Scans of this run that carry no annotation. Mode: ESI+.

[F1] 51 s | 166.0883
productMz = [120.0813,121.0838,131.0481,149.0605,166.0865]
h = [0.92,0.06,0.03,0.08,1.00]

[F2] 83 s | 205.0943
productMz = [118.0661,160.1014,187.0066,188.0701,189.0728,189.1344,194.0757]
h = [0.09,0.03,0.04,1.00,0.11,0.05,0.10]

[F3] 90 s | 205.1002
productMz = [133.0772,144.0801,159.0896,180.9572,183.0098,188.0703,189.0763]
h = [0.05,0.09,0.16,0.05,0.06,1.00,0.13]

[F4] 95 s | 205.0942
productMz = [146.0657,159.0861,170.0607,178.9131,188.0708,189.0748]
h = [0.11,0.07,0.05,0.04,1.00,0.22]

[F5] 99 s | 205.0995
productMz = [146.0596,170.0594,188.0703,189.0709,205.1003]
h = [0.06,0.08,1.00,0.18,0.34]

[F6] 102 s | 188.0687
productMz = [115.0565,118.0647,118.0826,130.9697,145.0859,146.0627,147.0625,158.8257,170.0559,177.9784,181.9584,188.0701]
h = [0.08,0.06,0.04,0.07,0.05,0.16,0.09,0.02,0.11,0.05,0.07,1.00]

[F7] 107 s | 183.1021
productMz = [113.9646,123.0857,131.9789,141.9606,159.9672,183.0991]
h = [0.10,0.07,0.05,0.19,0.30,1.00]

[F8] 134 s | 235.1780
productMz = [86.0972,178.9860,235.1811]
h = [0.23,0.04,1.00]

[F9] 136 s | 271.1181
productMz = [99.0443,168.0555,169.0472,176.0799,186.0828,211.0833,212.0715,228.1123,229.0979,229.1164,249.0319,254.1090,271.1187]
h = [0.07,0.08,0.07,0.08,0.08,0.06,0.13,0.14,0.06,0.06,0.04,0.07,1.00]

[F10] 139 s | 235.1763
productMz = [86.0932,87.0958,194.9524,216.9667,218.1119]
h = [1.00,0.33,0.31,0.16,0.27]

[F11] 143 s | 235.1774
productMz = [86.0962,87.1019,184.0746,206.9752,210.9791,219.0453,235.1807]
h = [0.15,0.02,0.01,0.03,0.03,0.02,1.00]

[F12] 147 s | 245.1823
productMz = [99.1311,185.9279,211.1346,229.1376]
h = [0.23,0.66,1.00,0.68]

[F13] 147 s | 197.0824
productMz = [125.0590,151.0363,151.0754,174.9656,181.1544,190.9533,197.0791]
h = [0.31,0.12,0.11,0.11,0.10,0.08,1.00]

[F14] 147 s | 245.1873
productMz = [86.0954,187.1019,191.1044,198.1268,199.1791,206.1244,211.1283,221.0580,222.9462,229.1407]
h = [1.00,0.27,0.33,0.34,0.32,0.39,0.40,0.38,0.36,0.51]

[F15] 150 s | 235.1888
productMz = [86.0952,87.1001,182.0552,207.0624,229.9385,229.9867]
h = [1.00,0.13,0.14,0.09,0.07,0.08]

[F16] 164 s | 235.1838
productMz = [86.0952,87.0974,89.0601,189.0607,235.1808]
h = [0.14,0.07,0.05,0.02,1.00]

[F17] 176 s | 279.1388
productMz = [152.0622,168.0365,187.0735,225.0931,233.1110,236.9352,259.0322,262.1031,263.0906,279.1413]
h = [0.22,0.19,0.14,0.28,0.23,0.28,0.16,0.10,0.19,1.00]

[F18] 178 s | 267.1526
productMz = [98.9716,99.0404,137.0569,187.0736,201.0090,249.1512,251.1687,262.7704,264.7385,265.1366,267.1566]
h = [0.09,0.10,0.08,0.09,0.07,0.17,0.04,0.08,0.05,0.06,1.00]

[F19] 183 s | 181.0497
productMz = [85.0289,102.9632,151.0747,181.0464]
h = [0.11,0.10,0.14,1.00]

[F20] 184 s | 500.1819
productMz = [137.0948,155.0700,176.9734,181.0489,199.0611,209.1524,255.0121,267.1578,295.1416,303.0878,307.0845,325.0536,325.0890,341.0526,343.1038,344.1050,367.2079,497.2128]
h = [0.06,0.07,0.10,1.00,0.19,0.16,0.07,0.14,0.05,0.08,0.06,0.09,0.35,0.05,0.12,0.07,0.09,0.07]

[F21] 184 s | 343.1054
productMz = [99.0389,140.0457,144.0525,145.0483,181.0507,182.0508,195.0571,196.9504,200.0586,203.0652,211.0293,254.1388,259.9699,280.1050,325.0930,326.0792,327.0829,341.1535]
h = [0.06,0.06,0.06,0.06,1.00,0.13,0.06,0.09,0.05,0.07,0.05,0.06,0.05,0.07,0.16,0.07,0.05,0.05]

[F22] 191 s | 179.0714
productMz = [147.0434,161.0613,164.9883,179.0723]
h = [0.07,0.14,0.05,1.00]

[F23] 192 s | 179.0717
productMz = [143.9984,147.0446,149.0491,150.0120,154.9422,162.0622,179.0685]
h = [0.12,0.20,0.18,0.35,0.28,0.13,1.00]

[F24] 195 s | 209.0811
productMz = [147.0559,149.0582,150.0687,159.0423,163.0766,168.1092,176.0415,177.0528,191.0659,191.0865,192.0777,209.0826]
h = [0.15,0.09,0.11,0.10,0.11,0.14,0.10,0.19,0.08,0.15,0.16,1.00]

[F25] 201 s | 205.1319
productMz = [101.0559,103.0527,105.0345,182.9964,196.1258,205.1335]
h = [0.10,0.08,0.09,0.06,0.03,1.00]

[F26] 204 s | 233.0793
productMz = [137.0911,210.9571,233.0809]
h = [0.03,0.12,1.00]

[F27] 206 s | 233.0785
productMz = [86.0946,86.1592,125.0319,233.0793]
h = [0.17,0.04,0.08,1.00]

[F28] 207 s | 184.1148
productMz = [77.0080,95.0165,97.9683,115.9784,143.0892,145.1026,156.1331,159.9683,161.1007,163.1097,171.9013,178.9992,179.1054,184.1169]
h = [0.16,0.27,0.07,0.10,0.07,0.10,0.12,0.10,0.77,0.14,0.07,0.11,0.19,1.00]

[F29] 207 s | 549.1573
productMz = [133.9684,182.0498,183.0780,265.1404,267.0787,274.1630,287.0492,300.0325,318.0123,369.1589,377.1525,435.2256,456.9583,493.9881,494.2770,501.9995,546.0195,549.1642]
h = [0.08,0.10,0.13,0.08,0.09,0.07,0.09,0.10,0.06,0.12,0.05,0.05,0.04,0.07,0.08,0.08,0.10,1.00]

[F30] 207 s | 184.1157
productMz = [95.0166,113.9658,143.0869,156.1364,157.1443,159.9684,161.0984,162.0108,162.0954,163.1207,165.1736,177.9889,180.0229,184.1169]
h = [0.26,0.27,0.31,0.48,0.13,0.43,1.00,0.24,0.08,0.37,0.23,0.25,0.18,0.58]

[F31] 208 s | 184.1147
productMz = [77.0045,97.9635,124.0566,143.0854,145.1113,147.9579,148.0729,148.1502,149.0022,156.1380,157.1398,159.9664,161.0999,167.1069,184.1176]
h = [0.11,0.17,0.20,0.50,0.20,0.10,0.14,0.17,0.05,0.12,0.04,0.35,0.74,0.14,1.00]

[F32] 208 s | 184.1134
productMz = [111.0482,123.0761,143.0856,159.9652,161.0976,161.1264,163.1163,180.1150,181.0180,184.1153]
h = [0.09,0.04,0.05,0.09,0.45,0.03,0.12,0.07,0.11,1.00]

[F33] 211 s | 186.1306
productMz = [79.0209,85.0620,101.0559,107.0475,128.9515,140.0764,145.1005,162.0058,163.1141,164.1185,181.1281,181.9534,182.1254,186.1317]
h = [0.12,0.09,0.14,0.10,0.06,0.07,0.10,0.11,1.00,0.09,0.56,0.13,0.05,0.75]

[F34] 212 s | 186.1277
productMz = [145.1024,146.1060,163.1157,169.0832,181.1278,183.0360,186.1283]
h = [0.27,0.13,1.00,0.12,0.50,0.03,0.77]

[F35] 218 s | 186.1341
productMz = [83.0821,120.9768,127.0897,145.0962,151.9520,163.1153,164.1172,168.1183,177.0271,181.1254,186.1305]
h = [0.04,0.05,0.20,0.06,0.05,0.78,0.14,0.07,0.07,0.42,1.00]

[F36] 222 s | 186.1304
productMz = [93.0373,94.0315,95.0162,108.0553,109.1045,119.9755,145.1066,146.1005,163.1162,164.1185,181.1256,186.1316]
h = [0.19,0.10,0.12,0.07,0.09,0.04,0.09,0.08,1.00,0.18,0.30,0.59]

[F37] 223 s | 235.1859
productMz = [86.0976,200.1013,205.0140,211.9778,212.9514]
h = [1.00,0.49,0.28,0.26,0.22]

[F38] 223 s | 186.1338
productMz = [99.0601,145.1039,159.9663,163.1140,164.1165,181.1246,186.1303]
h = [0.04,0.09,0.04,1.00,0.11,0.17,0.80]

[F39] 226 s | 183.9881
productMz = [109.1007,127.0973,141.9823,146.9948,159.9690,163.1191,165.1296,165.9790,166.9771,179.1071,181.1293,183.9861]
h = [0.17,0.10,0.22,0.13,0.04,0.10,0.13,0.68,0.16,0.12,0.18,1.00]

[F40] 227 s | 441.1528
productMz = [133.0497,205.1018,207.1331,211.0252,245.1155,245.1495,248.9682,275.0883,360.3140,368.8431,380.0386,380.8379,409.2248,421.2216,439.1916,441.1562]
h = [0.18,0.15,0.12,0.17,0.15,0.17,0.07,0.05,0.05,0.11,0.12,0.04,0.12,0.13,0.13,1.00]

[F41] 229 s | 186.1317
productMz = [93.0335,103.0563,116.9885,145.1024,146.1066,163.1158,164.1197,181.0698,181.1226,182.1246,183.9855,186.1310]
h = [0.06,0.07,0.06,0.20,0.07,0.92,0.15,0.04,0.11,0.11,0.05,1.00]

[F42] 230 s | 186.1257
productMz = [127.0942,145.1066,159.0136,163.1152,163.9332,164.7937,180.8772,181.1237]
h = [0.33,0.19,0.16,1.00,0.08,0.05,0.17,0.81]

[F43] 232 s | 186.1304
productMz = [99.0644,107.0475,127.0995,128.0933,140.9895,145.1039,163.1149,164.1101,169.1196,181.1236,186.1285]
h = [0.05,0.05,0.05,0.12,0.05,0.15,1.00,0.12,0.07,0.33,0.94]

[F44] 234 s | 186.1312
productMz = [77.0031,93.0352,99.0627,127.0929,133.1018,145.1055,153.0555,163.1140,164.1080,180.0916,181.1250,186.1293]
h = [0.07,0.04,0.06,0.16,0.07,0.06,0.04,1.00,0.04,0.04,0.28,0.71]

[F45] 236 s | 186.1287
productMz = [79.0201,99.0658,103.0571,107.0516,123.0770,127.0960,145.1046,163.1147,164.1131,181.0095,181.1211]
h = [0.09,0.06,0.19,0.12,0.06,0.33,0.29,1.00,0.16,0.10,0.15]

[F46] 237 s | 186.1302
productMz = [89.0375,93.0347,115.0623,127.0928,128.0903,145.1066,163.1164,164.1146,181.1008,181.1247,182.1182,186.1316]
h = [0.07,0.07,0.07,0.10,0.04,0.15,0.74,0.24,0.08,0.16,0.04,1.00]

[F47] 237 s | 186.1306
productMz = [127.0927,136.9906,141.0352,145.1033,153.9448,161.0906,161.9476,163.1145,164.1171,165.1167,181.0048,181.1260,182.1325,186.1309]
h = [0.07,0.05,0.06,0.15,0.04,0.07,0.03,1.00,0.18,0.05,0.06,0.12,0.05,0.73]

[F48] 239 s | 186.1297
productMz = [75.0262,89.9393,93.0374,127.0938,128.0990,145.1019,163.0543,163.1152,164.1157,167.1087,180.0177,181.1269,182.1240,186.1322]
h = [0.05,0.05,0.07,0.07,0.05,0.03,0.06,1.00,0.11,0.06,0.05,0.41,0.03,0.60]

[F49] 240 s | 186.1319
productMz = [121.0654,127.0916,131.9760,145.1028,159.0152,161.1010,163.1132,164.1199,165.1261,181.1271,186.1299]
h = [0.04,0.14,0.04,0.38,0.07,0.04,1.00,0.14,0.04,0.28,0.41]

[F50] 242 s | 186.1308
productMz = [80.0170,81.9590,99.0585,127.0928,128.0915,134.0141,135.0835,143.0963,145.1019,146.0949,163.0017,163.1146,164.1191,165.1218,169.0893,181.1251,181.9485,186.1305]
h = [0.04,0.04,0.05,0.06,0.04,0.06,0.04,0.04,0.07,0.05,0.04,1.00,0.17,0.08,0.09,0.24,0.07,0.68]

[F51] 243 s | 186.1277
productMz = [75.0264,84.9578,89.0350,93.0342,99.0639,109.0641,127.0928,128.1024,145.1063,163.1137,163.1526,163.9443,164.1159,165.1608,167.1076,181.1264,182.1232,186.1292]
h = [0.05,0.05,0.06,0.06,0.06,0.06,0.07,0.06,0.18,1.00,0.07,0.04,0.16,0.06,0.04,0.45,0.06,0.96]

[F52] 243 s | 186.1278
productMz = [95.0145,97.9931,127.0937,145.1031,146.1071,149.9924,163.0032,163.1146,163.9649,164.1250,167.1038,168.9956,181.1283,186.1294]
h = [0.03,0.04,0.20,0.14,0.12,0.04,0.04,1.00,0.04,0.04,0.03,0.03,0.28,0.67]

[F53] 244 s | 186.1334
productMz = [95.0169,99.0604,103.0548,121.0638,127.0965,128.0957,146.1025,163.0005,163.1150,164.1194,167.1446,181.1252,182.1328,186.1297]
h = [0.05,0.06,0.05,0.05,0.10,0.06,0.09,0.03,1.00,0.08,0.06,0.32,0.05,1.00]

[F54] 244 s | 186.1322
productMz = [75.0265,99.0560,123.1160,128.0973,137.0768,145.1072,146.1081,149.1343,163.1134,164.1141,165.1154,181.1316,186.1308]
h = [0.04,0.03,0.03,0.06,0.05,0.06,0.03,0.03,1.00,0.08,0.06,0.12,0.55]

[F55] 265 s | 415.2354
productMz = [99.0790,107.0860,189.1108,191.0726,227.1252,256.8699,265.0790,275.0026,278.2804,295.2353,415.2364]
h = [0.20,0.12,0.16,0.15,0.17,0.05,0.16,0.20,0.05,0.11,1.00]

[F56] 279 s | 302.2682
productMz = [86.1047,115.0369,120.0766,183.1763,215.1732,224.0483,236.2375,244.0133,248.2369,260.0713,264.2349,265.2375,266.2454,267.2477,284.2623,285.2521,286.1546,302.2727]
h = [0.15,0.13,0.13,0.14,0.09,0.15,0.42,0.11,0.10,0.08,0.11,0.14,1.00,0.15,0.63,0.08,0.09,0.78]

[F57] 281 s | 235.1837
productMz = [86.0976,175.0993,219.0375,228.9905,235.1810]
h = [0.12,0.04,0.02,0.02,1.00]

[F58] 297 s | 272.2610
productMz = [83.0221,224.2303,236.2427,237.1910,237.2199,251.0487,254.2482,255.2485,256.2476,272.2603]
h = [0.10,0.08,0.07,0.09,0.05,0.05,1.00,0.22,0.06,0.57]

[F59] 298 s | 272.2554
productMz = [113.0620,168.9793,175.0392,224.2426,237.1674,253.1229,253.2212,254.2487,255.2535,255.8708,256.1994,272.2587]
h = [0.06,0.06,0.06,0.07,0.05,0.05,0.06,1.00,0.21,0.03,0.04,0.27]

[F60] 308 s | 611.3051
productMz = [113.0589,193.1364,211.0946,213.1132,217.1234,227.1284,229.1308,237.1306,385.1993,415.2254,423.2018,425.2080,433.2188,437.2206,538.3049,609.2948,609.3945,611.3110]
h = [0.05,0.04,0.14,0.04,0.03,0.05,0.05,0.06,0.04,0.03,0.15,0.03,0.03,0.11,0.03,0.04,0.03,1.00]

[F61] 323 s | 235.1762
productMz = [183.1003,217.2055]
h = [1.00,0.82]

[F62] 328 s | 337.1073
productMz = [163.1105,201.0933,248.8850,279.1973,335.1863]
h = [0.53,1.00,0.92,0.79,0.75]

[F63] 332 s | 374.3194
productMz = [237.1096,255.2334,256.2365,372.3065]
h = [0.04,1.00,0.10,0.04]

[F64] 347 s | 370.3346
productMz = [97.1078,210.0492,213.0630,227.0647,246.9297,249.0471,265.1467,278.2401,281.2492,282.2539,283.2429,292.0113,324.0509,334.2022,334.2406,335.8591,354.3129,370.3347]
h = [0.05,0.07,0.04,0.05,0.07,0.04,0.05,0.06,0.80,0.18,0.05,0.04,0.04,0.05,0.09,0.04,0.06,1.00]

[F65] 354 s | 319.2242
productMz = [144.9930,223.1442,296.9651,301.2226,302.2160,319.2220]
h = [0.11,0.11,0.09,0.16,0.20,1.00]

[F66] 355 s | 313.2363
productMz = [95.0857,98.0424,137.1342,158.1102,241.1952,269.7291,279.2292,280.1852,284.0393,313.2321]
h = [0.27,0.07,0.06,0.08,0.07,0.04,0.17,0.04,0.11,1.00]

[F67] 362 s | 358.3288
productMz = [95.0860,102.0912,103.0934,179.0085,245.0669,246.1428,261.0386,262.0858,269.2492,283.2670,284.2642,285.2366,294.3194,296.3176,311.2993,339.2817,356.3281,358.3274]
h = [0.19,0.28,0.13,0.07,0.07,0.15,0.07,0.08,0.08,0.31,0.20,0.09,0.13,0.10,0.08,0.15,0.08,1.00]

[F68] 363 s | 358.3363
productMz = [95.0127,102.0898,141.0913,149.0889,250.0950,269.2306,269.2580,283.1873,283.2616,285.2746,313.0764,341.1699,343.2275,356.2772,356.3612,358.3311]
h = [0.04,0.10,0.08,0.05,0.04,0.02,0.04,0.04,0.25,0.04,0.06,0.04,0.03,0.03,0.03,1.00]

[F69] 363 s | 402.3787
productMz = [283.2629,284.2679]
h = [1.00,0.13]

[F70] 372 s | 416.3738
productMz = [128.0324,132.0951,171.1139,175.1347,233.1805,267.0964,297.2795,298.2806,302.1987,311.0043,315.1665,353.1931,367.2608,383.3165,397.2338,400.2988,414.2549,414.3522]
h = [0.19,0.24,0.21,0.20,0.08,0.13,1.00,0.09,0.18,0.12,0.15,0.10,0.10,0.12,0.17,0.12,0.06,0.13]

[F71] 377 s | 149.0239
productMz = [148.0376,149.0224,149.0620]
h = [0.11,1.00,0.17]

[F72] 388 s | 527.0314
productMz = [105.1134,130.1010,165.0523,177.1100,264.0769,296.1633,323.9736,345.1512,444.3336,445.3403,453.0013,454.0215,454.9954,456.0315,468.3118,524.3797,525.3132,527.0330]
h = [0.14,0.11,0.15,0.23,0.13,0.10,0.11,0.11,0.11,0.10,0.61,0.10,0.82,0.10,0.11,0.15,0.10,1.00]

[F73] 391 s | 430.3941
productMz = [311.2939,312.2963,313.3021,430.3883]
h = [0.80,0.20,0.02,1.00]

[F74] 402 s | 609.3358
productMz = [99.0435,117.0910,133.0798,137.0382,165.0764,175.1318,177.1151,183.1058,199.0815,210.1637,227.1343,249.1104,255.1369,257.1910,336.1892,473.3420,607.4156,609.3395]
h = [0.07,0.09,0.10,0.10,0.08,0.09,0.08,0.09,0.07,0.08,0.10,0.07,0.08,0.09,0.07,0.12,0.20,1.00]

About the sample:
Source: Homo sapiens
Mass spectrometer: maXis
Preparation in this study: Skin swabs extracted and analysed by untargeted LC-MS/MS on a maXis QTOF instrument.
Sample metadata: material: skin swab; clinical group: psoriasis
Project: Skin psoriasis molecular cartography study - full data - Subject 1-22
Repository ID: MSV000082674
